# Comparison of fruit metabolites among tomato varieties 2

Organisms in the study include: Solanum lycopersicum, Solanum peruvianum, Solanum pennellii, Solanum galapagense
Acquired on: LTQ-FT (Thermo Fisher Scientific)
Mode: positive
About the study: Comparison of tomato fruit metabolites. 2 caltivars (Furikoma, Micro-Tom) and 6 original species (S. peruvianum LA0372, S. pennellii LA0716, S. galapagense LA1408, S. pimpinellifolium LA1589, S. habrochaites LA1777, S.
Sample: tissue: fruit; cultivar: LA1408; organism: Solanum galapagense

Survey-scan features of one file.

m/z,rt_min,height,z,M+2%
782.572,52.04,1.7e5,1,-
378.036,52.10,7.0e5,1,26
235.181,52.13,7.6e5,-,-
236.184,52.59,9.4e4,-,-
377.042,52.59,8.4e4,-,-
235.181,52.92,6.7e5,1,-
1123.685,53.02,1.7e5,-,-
235.181,53.05,6.7e5,-,-
1124.688,53.14,1.2e5,-,-
236.184,53.20,8.7e4,-,-
235.181,53.35,6.4e5,-,-
378.035,53.44,5.3e5,-,-
236.184,53.48,8.9e4,-,-
796.597,53.79,1.3e5,1,13
235.181,53.85,6.3e5,-,-
235.181,53.92,6.2e5,-,-
235.181,54.08,6.3e5,-,-
236.184,54.20,8.2e4,1,-
1139.659,54.26,8.2e4,-,-
236.184,54.36,9.1e4,-,-
235.181,54.48,6.2e5,-,-
380.034,54.55,1.2e5,-,-
236.184,54.77,8.5e4,-,-
714.553,54.80,6.5e5,1,9
609.288,55.03,8.5e5,-,-
376.041,55.03,6.4e5,1,108
235.182,55.03,5.1e5,1,-
811.929,55.06,1.2e5,-,-
378.036,55.09,1.3e6,1,28
376.039,55.09,1.1e6,1,61
235.181,55.09,8.4e5,1,-
540.615,55.09,3.2e5,3,-
609.288,55.19,9.3e5,-,-
378.038,55.19,2.8e5,-,-
376.041,55.19,2.8e5,-,-
311.997,55.19,1.3e5,-,-
308.001,55.24,5.8e5,1,110
810.917,55.29,6.9e5,-,-
311.995,55.29,2.3e5,1,-
810.426,55.40,4.8e5,-,-
265.954,55.63,1.0e5,-,-
308.001,55.66,1.0e6,1,88
610.286,55.66,7.1e5,-,-
235.181,55.66,4.2e5,-,-
540.614,55.66,1.3e5,-,-
810.898,55.66,1.2e5,2,-
818.419,55.66,1.1e5,-,-
610.274,55.66,1.1e5,1,-
610.289,55.71,3.5e5,-,-
309.998,55.79,4.7e5,-,-
235.181,55.79,2.7e5,-,-
311.996,55.87,1.3e5,-,-
235.181,55.90,2.7e5,-,-
235.181,56.08,2.9e5,1,-
308.001,56.11,5.9e5,1,91
235.181,56.21,2.5e5,1,-
609.288,56.27,1.0e6,-,-
310.000,56.27,4.5e5,-,-
811.432,56.27,2.8e5,-,-
311.997,56.27,1.5e5,-,-
309.998,56.32,4.4e5,-,-
235.181,56.32,2.7e5,1,-
308.001,56.46,4.8e5,1,-
311.997,56.59,1.2e5,-,-
309.997,56.62,4.1e5,-,-
235.181,56.62,2.4e5,-,-
235.181,56.86,2.3e5,-,-
